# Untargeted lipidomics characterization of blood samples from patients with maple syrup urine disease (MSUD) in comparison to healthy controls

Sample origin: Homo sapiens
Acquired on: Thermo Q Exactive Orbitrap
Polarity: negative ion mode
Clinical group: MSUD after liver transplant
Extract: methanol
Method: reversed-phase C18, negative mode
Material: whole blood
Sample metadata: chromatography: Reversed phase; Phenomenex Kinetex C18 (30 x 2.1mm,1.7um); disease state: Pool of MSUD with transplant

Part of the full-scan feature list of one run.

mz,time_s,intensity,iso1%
392.9769,83,1.7e4,-
201.0210,83,1.2e4,-
498.2841,83,1.2e4,-
328.2366,83,1.1e4,-
271.9407,83,8.6e3,-
201.1490,83,8.3e3,-
229.1807,83,7.2e3,-
431.3013,83,6.9e3,-
489.2134,84,2.3e4,-
297.1249,84,2.1e4,-
482.2544,84,1.7e4,-
316.9791,84,1.5e4,-
520.3039,84,1.4e4,-
513.1223,84,1.4e4,-
301.1295,84,8.0e3,-
275.1507,84,7.2e3,-
171.1130,84,6.7e3,-
133.0394,84,6.0e3,-
229.1191,84,5.3e3,-
180.9226,84,1.5e4,-
570.3416,84,1.1e4,-
283.1917,84,9.3e3,-
281.2410,84,1.4e4,-
289.1295,84,9.0e3,-
403.0002,84,6.7e3,-
271.1918,84,6.4e3,-
465.2857,85,2.7e4,24
236.9919,85,2.3e4,-
351.1639,85,1.5e4,-
201.0613,85,1.3e4,-
223.1700,85,8.5e3,-
329.2337,85,7.4e3,-
560.2998,85,3.4e4,-
307.1586,85,1.8e4,-
588.3323,85,1.4e4,-
256.1999,85,6.9e3,-
365.1641,85,5.7e3,-
239.1650,86,3.0e4,-
540.2735,86,2.4e4,-
191.9831,86,1.8e4,-
618.3414,86,1.8e4,-
232.9752,86,1.7e4,-
281.2128,86,1.3e4,-
214.1526,86,9.0e3,-
199.1082,86,6.6e3,-
224.0855,86,6.0e3,-
309.1533,86,2.6e4,-
500.2167,86,1.3e4,-
543.2924,86,1.0e4,-
255.1602,86,6.8e3,-
331.1765,86,6.1e3,-
476.2787,87,3.2e4,26
205.1228,87,9.3e3,-
152.0342,87,7.6e3,-
283.1553,87,6.3e3,-
516.2734,87,1.1e5,30
429.3010,87,4.4e4,34
363.2545,87,3.9e4,22
431.3169,87,1.9e4,45
347.1511,87,1.3e4,-
707.8422,87,1.2e4,-
505.1764,87,1.1e4,-
255.1241,87,8.9e3,-
651.5210,87,7.8e3,-
158.0893,87,6.2e3,-
390.2948,88,1.7e4,-
350.1257,88,9.2e3,-
307.2283,88,9.0e3,-
246.9812,88,8.4e3,-
282.2442,88,7.7e3,-
195.1020,88,7.7e3,-
177.9674,88,7.6e3,-
231.1240,88,7.6e3,-
165.0547,88,6.1e3,-
421.1556,88,1.6e5,19
448.1745,88,1.5e5,25
431.1842,88,1.3e5,-
294.2156,88,5.6e4,-
355.1682,88,5.5e4,17
385.1788,88,4.6e4,-
485.1041,88,2.6e4,-
458.2291,88,7.6e3,-
293.1764,88,6.2e3,-
270.1693,88,5.5e3,-
202.0286,89,2.9e4,-
301.2173,89,2.0e4,-
525.6653,89,1.6e4,-
669.1640,89,1.4e4,-
141.0178,89,1.4e4,-
240.9684,89,8.5e3,-
741.3472,89,7.3e3,-
317.2123,89,1.3e5,22
596.3575,89,5.8e4,37
518.2890,89,1.7e4,-
209.0928,89,8.6e3,-
228.1603,89,7.5e3,-
283.2480,89,6.2e3,-
202.0716,89,5.7e3,-
1025.5154,90,2.1e4,-
732.3697,90,1.2e4,-
570.3417,90,1.2e4,-
283.2806,90,5.6e3,-
432.1929,90,6.6e4,29
576.3329,90,4.2e4,41
255.2467,90,1.2e4,-
469.0293,90,1.1e4,-
360.1934,90,9.4e3,-
179.7476,90,9.0e3,-
430.2964,91,9.8e4,36
235.9787,91,3.1e4,-
379.1564,91,2.2e4,-
337.1332,91,1.8e4,-
281.2411,91,1.4e4,-
241.0564,91,1.1e4,-
382.1308,91,9.1e3,-
271.1918,91,7.7e3,-
134.8637,91,7.6e3,-
494.2893,91,2.3e5,26
223.1700,91,1.9e4,-
473.2537,91,1.3e4,-
250.1449,91,8.8e3,-
474.2602,91,8.1e3,-
177.0912,91,6.4e3,-
361.0109,91,6.4e3,-
413.1973,91,2.3e5,25
544.3065,91,7.6e4,29
459.2029,91,6.7e4,34
343.2282,91,3.1e4,-
595.3456,91,1.3e4,-
566.3105,91,1.1e4,-
277.1446,91,8.7e3,-
435.3119,91,7.1e3,-
407.2804,92,1.7e4,-
593.1229,92,8.9e3,-
220.9957,92,8.9e3,-
432.8678,92,8.1e3,-
481.3141,92,7.6e3,-
180.0658,92,7.4e3,-
427.2704,92,6.9e3,-
284.2233,92,1.0e4,-
490.8921,92,8.3e3,-
480.2797,93,2.6e4,-
598.3733,93,1.8e4,-
313.1561,93,1.7e4,-
620.3576,93,9.9e3,-
751.3261,93,8.6e3,-
236.9769,93,3.2e4,-
211.1699,93,1.8e4,-
700.3471,93,1.3e4,-
197.0813,93,8.7e3,-
355.2493,93,8.5e3,-
161.9126,93,8.0e3,-
321.2439,93,7.3e3,-
492.2735,94,5.2e4,-
364.2263,94,3.1e4,-
659.1430,94,2.1e4,-
479.3380,94,1.8e4,-
318.9050,94,9.1e3,-
491.2840,94,7.2e3,-
329.1609,94,6.5e3,-
507.3204,94,5.9e4,28
540.2946,94,1.5e4,-
538.2788,94,9.7e3,-
461.2915,94,6.9e3,-
137.0231,94,6.3e3,-
146.0811,94,6.3e3,-
653.5367,94,6.2e3,-
742.8261,95,2.1e4,75
750.8244,95,1.3e4,-
371.2442,95,9.8e3,-
399.2755,95,8.9e3,-
136.0755,95,8.1e3,-
160.9728,95,7.6e3,-
343.0372,95,7.5e3,-
941.4567,95,1.8e4,47
204.1138,95,8.5e3,-
271.1918,95,8.4e3,-
231.1349,95,7.0e3,-
955.4728,96,5.1e4,40
685.3212,96,1.7e4,-
161.0809,96,1.0e4,-
287.2231,96,8.9e3,-
201.1490,96,8.6e3,-
248.5817,96,7.0e3,-
130.0496,96,6.4e3,-
277.1845,96,6.0e4,19
582.3782,96,5.5e4,30
257.2123,96,2.5e4,-
1447.0617,96,2.2e4,-
409.2963,96,2.1e4,-
699.8463,96,1.8e4,-
351.2202,96,1.7e4,-
1240.3360,96,1.7e4,-
741.8190,96,1.4e4,76
875.3893,96,1.4e4,-
285.2438,96,9.1e3,-
493.3536,96,6.6e3,-
198.1129,96,6.5e3,-
141.0545,96,6.4e3,-
323.1688,97,4.4e4,-
